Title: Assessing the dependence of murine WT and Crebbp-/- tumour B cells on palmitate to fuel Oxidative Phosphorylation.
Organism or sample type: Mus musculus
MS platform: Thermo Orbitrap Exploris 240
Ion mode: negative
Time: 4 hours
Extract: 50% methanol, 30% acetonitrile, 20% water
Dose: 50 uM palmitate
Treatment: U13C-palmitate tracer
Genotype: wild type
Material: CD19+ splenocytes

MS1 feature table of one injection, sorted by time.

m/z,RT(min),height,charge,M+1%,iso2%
350.860,10.57,3.4e5,-,-,-
273.883,10.57,2.9e5,-,-,-
197.895,10.57,2.5e5,-,-,-
352.850,10.57,2.1e5,1,22,-
275.872,10.57,1.4e5,-,-,-
178.884,10.57,1.4e5,-,-,-
428.838,10.57,7.3e4,-,-,-
117.929,10.58,3.3e5,-,-,-
192.911,10.58,2.8e5,-,-,-
123.946,10.58,2.8e5,-,-,-
114.934,10.58,1.5e5,-,-,-
118.918,10.58,6.4e4,-,-,-
430.828,10.58,4.1e4,-,-,-
276.870,10.58,3.6e4,-,-,-
442.017,10.60,1.3e5,1,13,-
154.966,10.60,1.3e5,-,-,-
482.961,10.61,2.9e5,1,21,13
456.846,10.61,5.6e4,-,-,-
374.847,10.61,5.1e4,-,-,-
189.040,10.61,4.0e4,-,-,-
184.986,10.61,3.9e4,-,-,-
602.920,10.61,3.4e4,-,-,-
604.070,10.63,3.4e4,-,-,-
350.860,10.65,2.3e5,-,-,-
273.883,10.65,2.3e5,-,-,-
175.025,10.65,6.6e4,-,-,-
196.905,10.65,6.3e4,-,-,-
504.931,10.65,4.0e4,-,-,-
195.906,10.68,7.1e5,-,-,-
192.911,10.68,2.4e5,-,-,-
117.929,10.68,1.7e5,-,-,-
156.067,10.68,4.5e4,-,-,-
176.936,10.71,5.5e5,-,-,-
428.016,10.71,1.5e5,-,-,-
149.009,10.71,8.1e4,-,-,-
227.092,10.71,3.8e4,-,-,-
392.857,10.71,3.2e4,-,-,-
313.004,10.72,1.1e5,-,-,-
152.927,10.72,8.0e4,-,-,-
408.879,10.72,7.6e4,-,-,-
331.901,10.72,5.8e4,-,-,-
358.869,10.72,4.4e4,-,-,-
98.967,10.74,1.3e5,-,-,-
426.889,10.74,7.6e4,-,-,-
175.947,10.74,5.7e4,-,-,-
328.920,10.76,5.7e4,-,-,-
324.914,10.76,5.6e4,-,-,-
205.035,10.76,4.9e4,-,-,-
390.950,10.76,4.8e4,-,-,-
335.101,10.76,4.1e4,-,-,-
326.916,10.77,6.5e4,-,-,-
449.998,10.77,6.4e4,-,-,-
248.939,10.77,5.5e4,-,-,-
246.936,10.77,4.7e4,-,-,-
192.911,10.79,2.9e5,-,-,-
273.883,10.79,2.6e5,-,-,-
350.860,10.79,2.5e5,-,-,-
196.903,10.79,1.4e5,-,-,-
196.910,10.79,9.0e4,-,-,-
250.943,10.79,4.0e4,-,-,-
236.910,10.80,3.6e4,-,-,-
294.880,10.82,5.5e4,-,-,-
312.891,10.84,3.6e5,-,-,-
348.912,10.84,1.7e5,1,17,-
253.924,10.84,8.3e4,-,-,-
390.868,10.84,7.1e4,-,-,-
330.902,10.85,3.4e5,-,-,-
139.007,10.85,2.9e5,-,-,-
235.913,10.85,5.9e4,-,-,-
193.026,10.87,2.8e5,-,-,-
265.148,10.87,4.5e4,-,-,-
338.989,10.87,4.3e4,-,-,-
136.962,10.88,1.0e5,-,-,-
298.877,10.88,3.5e4,-,-,-
234.914,10.90,5.4e5,-,-,-
332.898,10.90,3.9e4,-,-,-
196.929,10.92,1.0e5,-,-,-
116.983,10.92,5.6e4,-,-,-
312.972,10.93,6.7e4,-,-,-
270.935,10.93,4.9e4,-,-,-
422.087,10.93,4.2e4,-,-,-
386.035,10.95,4.0e4,-,-,-
215.056,10.96,5.3e4,-,-,-
260.892,10.98,7.7e4,-,-,-
294.993,10.98,4.6e4,-,-,-
147.030,10.99,8.2e4,-,-,-
193.026,11.01,6.6e5,-,-,-
461.160,11.01,4.4e4,-,-,-
294.868,11.01,4.4e4,-,-,-
175.016,11.01,3.5e4,-,-,-
198.954,11.03,5.9e4,-,-,-
313.891,11.03,5.9e4,-,-,-
173.009,11.04,7.0e4,-,-,-
81.046,11.06,6.7e5,-,-,-
286.014,11.06,1.9e5,-,-,-
192.023,11.07,4.1e5,-,-,-
194.030,11.07,3.5e5,-,-,-
248.023,11.07,6.5e4,-,-,-
339.200,11.07,4.8e4,-,-,-
196.036,11.11,7.4e4,-,-,-
127.051,11.11,3.5e4,-,-,-
297.153,11.11,3.4e4,-,-,-
278.890,11.11,3.2e4,-,-,-
185.046,11.12,3.6e4,-,-,-
579.027,11.15,1.7e5,1,24,-
254.875,11.15,8.0e4,-,-,-
158.944,11.17,1.3e5,-,-,-
481.977,11.17,3.6e4,-,-,-
81.046,11.20,6.8e5,-,-,-
136.950,11.20,4.6e4,-,-,-
229.072,11.20,3.2e4,-,-,-
80.917,11.27,3.6e4,-,-,-
197.040,11.28,3.8e4,-,-,-
117.929,11.35,3.6e5,-,-,-
192.911,11.35,3.0e5,-,-,-
273.883,11.35,1.9e5,-,-,-
350.860,11.35,1.6e5,-,-,-
114.934,11.35,1.3e5,-,-,-
196.903,11.35,1.2e5,-,-,-
187.061,11.39,5.8e4,-,-,-
214.939,11.39,3.3e4,-,-,-
174.947,11.41,7.1e5,-,-,-
111.009,11.41,9.0e4,-,-,-
194.030,11.43,3.2e5,-,-,-
81.046,11.44,6.3e5,-,-,-
73.030,11.44,4.1e5,-,-,-
165.019,11.46,1.2e5,-,-,-
140.072,11.46,6.4e4,-,-,-
410.881,11.46,3.6e4,-,-,-
164.035,11.47,4.0e4,-,-,-
195.033,11.49,2.4e5,-,-,-
174.947,11.51,6.2e5,-,-,-
411.090,11.51,6.7e4,-,-,-
173.046,11.51,5.1e4,-,-,-
226.108,11.51,3.6e4,-,-,-
258.891,11.52,6.6e4,-,-,-
117.929,11.59,6.6e5,-,-,-
192.911,11.59,4.1e5,-,-,-
114.934,11.59,3.3e5,-,-,-
273.883,11.59,2.6e5,-,-,-
196.903,11.59,2.0e5,-,-,-
350.860,11.59,1.8e5,-,-,-
118.927,11.59,1.8e5,-,-,-
118.918,11.59,9.4e4,-,-,-
274.880,11.59,8.5e4,-,-,-
316.889,11.59,6.3e4,-,-,-
310.902,11.59,4.1e4,-,-,-
292.892,11.59,3.8e4,-,-,-
521.983,11.60,4.4e4,-,-,-
195.033,11.62,2.0e5,-,-,-
117.929,11.65,3.3e5,-,-,-
273.883,11.65,2.0e5,-,-,-
196.903,11.65,1.5e5,-,-,-
114.934,11.65,1.5e5,-,-,-
350.860,11.65,1.4e5,-,-,-
193.026,11.69,5.1e5,-,-,-
236.921,11.69,4.6e4,-,-,-
347.987,11.69,3.8e4,-,-,-
192.920,11.70,1.3e5,-,-,-
194.940,11.72,3.5e4,-,-,-
276.932,11.73,3.7e4,-,-,-
176.942,11.75,7.6e4,-,-,-
117.929,11.76,3.3e5,-,-,-
114.934,11.76,1.5e5,-,-,-
118.927,11.76,9.5e4,-,-,-
307.995,11.78,8.6e4,-,-,-
209.009,11.78,4.3e4,-,-,-
273.883,11.85,1.6e5,-,-,-
350.860,11.85,1.3e5,-,-,-
196.903,11.85,1.1e5,-,-,-
176.895,11.85,4.1e4,-,-,-
195.033,11.88,1.8e5,-,-,-
581.262,11.90,4.7e4,-,-,-
162.960,11.94,6.0e4,-,-,-
116.929,11.96,6.9e5,-,-,-
243.087,11.98,3.5e4,-,-,-
386.182,12.12,3.3e4,-,-,-
201.077,12.14,4.5e4,-,-,-
81.046,12.19,6.0e5,-,-,-
73.030,12.20,4.1e5,-,-,-
192.911,12.20,3.2e5,-,-,-
117.929,12.20,2.8e5,-,-,-
273.883,12.20,1.5e5,-,-,-
196.903,12.20,1.4e5,-,-,-
114.934,12.20,1.3e5,-,-,-
118.927,12.20,7.0e4,-,-,-
165.058,12.20,6.6e4,-,-,-
170.082,12.20,3.7e4,-,-,-
112.937,12.27,5.6e4,-,-,-
215.092,12.30,3.3e4,-,-,-
193.026,12.31,2.6e5,-,-,-
118.051,12.31,3.4e4,-,-,-
196.976,12.33,9.1e4,-,-,-
208.935,12.33,5.0e4,-,-,-
165.058,12.36,6.8e4,-,-,-
232.925,12.46,1.6e5,-,-,-
272.883,12.49,6.6e5,-,-,-
117.929,12.49,3.6e5,-,-,-
192.911,12.49,2.4e5,-,-,-
114.934,12.49,1.7e5,-,-,-
273.883,12.49,1.3e5,-,-,-
350.860,12.49,8.5e4,-,-,-
118.918,12.49,7.5e4,-,-,-
118.927,12.49,7.3e4,-,-,-
274.880,12.49,4.1e4,-,-,-
237.124,12.56,3.8e5,-,-,-
173.958,12.56,1.3e5,-,-,-
343.063,12.56,7.9e4,-,-,-
131.083,12.56,6.9e4,-,-,-
293.063,12.56,5.9e4,-,-,-
173.104,12.57,6.5e5,1,6,-
169.098,12.57,3.1e5,-,-,-
195.086,12.57,9.4e4,-,-,-
235.954,12.59,8.5e4,-,-,-
271.081,12.59,3.9e4,-,-,-
384.192,12.61,4.5e4,-,-,-
235.079,12.61,4.0e4,-,-,-
167.058,12.67,1.1e5,-,-,-
293.176,12.72,5.5e4,-,-,-
174.955,12.78,8.9e4,-,-,-
313.931,12.78,5.3e4,-,-,-
165.058,12.85,7.4e4,-,-,-
76.988,12.86,3.6e4,-,-,-
206.047,12.93,1.8e5,-,-,-
154.947,12.95,2.3e5,-,-,-
117.929,12.98,1.7e5,-,-,-
118.927,12.98,3.6e4,-,-,-
377.142,13.09,4.7e4,-,-,-
165.058,13.11,6.8e4,-,-,-
272.883,13.12,4.3e5,-,-,-
117.929,13.12,2.8e5,-,-,-
114.934,13.12,1.2e5,-,-,-
273.883,13.12,9.0e4,-,-,-
118.927,13.12,6.2e4,-,-,-
350.860,13.12,5.6e4,-,-,-
81.046,13.14,5.3e5,-,-,-
216.934,13.21,3.6e4,-,-,-
239.140,13.22,1.9e5,-,-,-
73.030,13.27,3.8e5,-,-,-
272.883,13.35,6.3e5,-,-,-
117.929,13.35,2.9e5,-,-,-
192.911,13.35,2.8e5,-,-,-
114.934,13.35,1.5e5,-,-,-
273.883,13.35,1.4e5,-,-,-
196.903,13.35,1.2e5,-,-,-
118.927,13.35,7.9e4,-,-,-
350.860,13.35,7.2e4,-,-,-
118.918,13.35,5.4e4,-,-,-
240.022,13.40,3.9e4,-,-,-
73.030,13.48,4.0e5,-,-,-
266.038,13.51,3.2e4,-,-,-
238.128,13.56,5.5e4,-,-,-
96.977,13.58,9.8e4,-,-,-
408.891,13.61,5.2e4,-,-,-
261.132,13.61,3.8e4,-,-,-
330.914,13.64,3.6e4,-,-,-
406.902,13.71,1.5e5,-,-,-
430.873,13.71,3.9e4,-,-,-
305.994,13.74,4.4e4,-,-,-
272.883,13.76,4.1e5,-,-,-
117.929,13.76,3.2e5,-,-,-
192.911,13.76,1.9e5,-,-,-
114.934,13.76,1.4e5,-,-,-
196.903,13.76,9.5e4,-,-,-
273.883,13.76,8.2e4,-,-,-
196.910,13.76,5.4e4,-,-,-
196.904,13.76,3.4e4,-,-,-
580.258,13.89,1.9e5,-,-,-
74.994,13.89,9.0e4,-,-,-
268.071,13.89,5.1e4,-,-,-
407.902,13.89,3.4e4,-,-,-
328.925,13.95,1.8e5,-,-,-
170.102,13.95,3.4e4,-,-,-
234.926,13.97,4.1e4,-,-,-
162.960,14.01,8.5e4,-,-,-
250.948,14.03,2.2e5,-,-,-
356.867,14.05,3.4e4,-,-,-
165.058,14.08,6.9e4,-,-,-
117.929,14.10,3.5e5,-,-,-
272.883,14.10,3.4e5,-,-,-
123.946,14.10,2.3e5,-,-,-
192.911,14.10,2.0e5,-,-,-
114.934,14.10,1.6e5,-,-,-
118.927,14.10,7.9e4,-,-,-
118.918,14.10,7.4e4,-,-,-
196.903,14.10,7.1e4,-,-,-
196.910,14.10,6.3e4,-,-,-
196.905,14.10,4.9e4,-,-,-
273.883,14.13,6.5e4,-,-,-
250.037,14.14,6.9e4,-,-,-
332.896,14.19,4.4e4,-,-,-
240.143,14.19,3.2e4,-,-,-
90.971,14.32,2.9e5,-,-,-
254.919,14.34,1.4e5,-,-,-
602.241,14.34,3.6e4,-,-,-
162.960,14.37,1.2e5,-,-,-
329.925,14.37,3.3e4,-,-,-
314.886,14.39,8.5e4,-,-,-
91.022,14.44,5.5e5,1,3,-
172.970,14.44,1.4e5,-,-,-
154.960,14.47,5.9e4,-,-,-
162.960,14.49,1.3e5,-,-,-
94.993,14.52,3.9e5,-,-,-
156.943,14.52,1.3e5,-,-,-
195.906,14.55,6.3e5,-,-,-
272.883,14.55,3.5e5,-,-,-
117.929,14.55,2.1e5,-,-,-
192.911,14.55,2.0e5,-,-,-
114.934,14.55,8.9e4,-,-,-
196.903,14.55,8.3e4,-,-,-
273.883,14.55,7.1e4,-,-,-
118.927,14.55,5.7e4,-,-,-
118.918,14.55,5.3e4,-,-,-
162.960,14.57,1.8e5,-,-,-
140.966,14.57,4.5e4,-,-,-
162.960,14.63,2.7e5,-,-,-
354.878,14.63,5.6e4,-,-,-
194.952,14.67,1.1e5,-,-,-
180.958,14.72,1.2e5,-,-,-
272.019,14.72,8.2e4,-,-,-
196.936,14.72,5.4e4,-,-,-
376.860,14.72,4.4e4,-,-,-
280.873,14.72,3.8e4,-,-,-
294.911,14.73,6.7e4,-,-,-
222.915,14.75,1.6e5,-,-,-
346.845,14.77,3.3e4,-,-,-
234.945,14.78,7.8e4,-,-,-
316.894,14.80,3.7e4,-,-,-
262.907,14.81,1.6e5,-,-,-
224.916,14.83,2.0e5,-,-,-
328.879,14.83,1.4e5,-,-,-
204.913,14.83,6.0e4,-,-,-
312.011,14.85,1.8e5,-,-,-
246.930,14.85,1.1e5,-,-,-
286.922,14.85,6.6e4,-,-,-
312.902,14.85,5.4e4,-,-,-
300.917,14.85,4.7e4,-,-,-
188.939,14.86,5.8e5,-,-,-
264.908,14.86,1.5e5,-,-,-
377.983,14.86,1.1e5,-,-,-
244.906,14.86,9.2e4,-,-,-
330.880,14.86,8.9e4,-,-,-
417.975,14.86,8.1e4,-,-,-
352.894,14.86,7.6e4,-,-,-
483.947,14.86,5.2e4,-,-,-
258.909,14.86,4.5e4,-,-,-
370.872,14.88,1.7e5,-,-,-
394.851,14.88,1.1e5,-,-,-
304.901,14.88,9.0e4,-,-,-
434.843,14.88,9.0e4,-,-,-
310.878,14.88,7.7e4,-,-,-
418.866,14.88,5.9e4,-,-,-
250.921,14.88,4.8e4,-,-,-
320.874,14.88,3.6e4,-,-,-
338.884,14.88,3.3e4,-,-,-
195.906,14.89,3.3e5,-,-,-
350.870,14.89,7.3e4,-,-,-
456.834,14.89,5.5e4,-,-,-
344.877,14.91,1.6e5,-,-,-
436.844,14.91,1.5e5,-,-,-
356.885,14.91,1.4e5,-,-,-
291.895,14.91,1.4e5,-,-,-
311.891,14.91,1.2e5,-,-,-
303.903,14.91,9.7e4,-,-,-
416.842,14.91,8.9e4,-,-,-
408.854,14.91,8.8e4,-,-,-
670.755,14.91,8.2e4,-,-,-
500.815,14.91,8.2e4,-,-,-
458.826,14.91,6.2e4,-,-,-
375.869,14.91,6.2e4,-,-,-
115.004,14.91,5.7e4,-,-,-
412.886,14.91,5.2e4,-,-,-
283.906,14.91,4.8e4,-,-,-
606.780,14.91,4.5e4,-,-,-
589.912,14.91,4.0e4,-,-,-
646.785,14.91,4.0e4,-,-,-
542.809,14.91,3.9e4,-,-,-
540.820,14.91,3.8e4,-,-,-
628.771,14.91,3.7e4,-,-,-
397.859,14.92,1.7e5,-,-,-
396.861,14.92,1.6e5,-,-,-
417.855,14.92,1.4e5,-,-,-
364.873,14.92,1.4e5,-,-,-
450.841,14.92,1.2e5,-,-,-
588.794,14.92,1.1e5,-,-,-
389.870,14.92,1.1e5,-,-,-
384.876,14.92,1.1e5,-,-,-
336.889,14.92,1.0e5,-,-,-
523.820,14.92,1.0e5,-,-,-
120.972,14.92,9.9e4,-,-,-
442.853,14.92,8.6e4,-,-,-
800.725,14.92,7.9e4,-,-,-
323.883,14.92,7.9e4,-,-,-
386.881,14.92,7.9e4,-,-,-
568.813,14.92,7.8e4,-,-,-
482.829,14.92,7.8e4,-,-,-
548.817,14.92,7.5e4,-,-,-
564.791,14.92,7.3e4,-,-,-
608.790,14.92,7.3e4,-,-,-
478.858,14.92,7.2e4,-,-,-
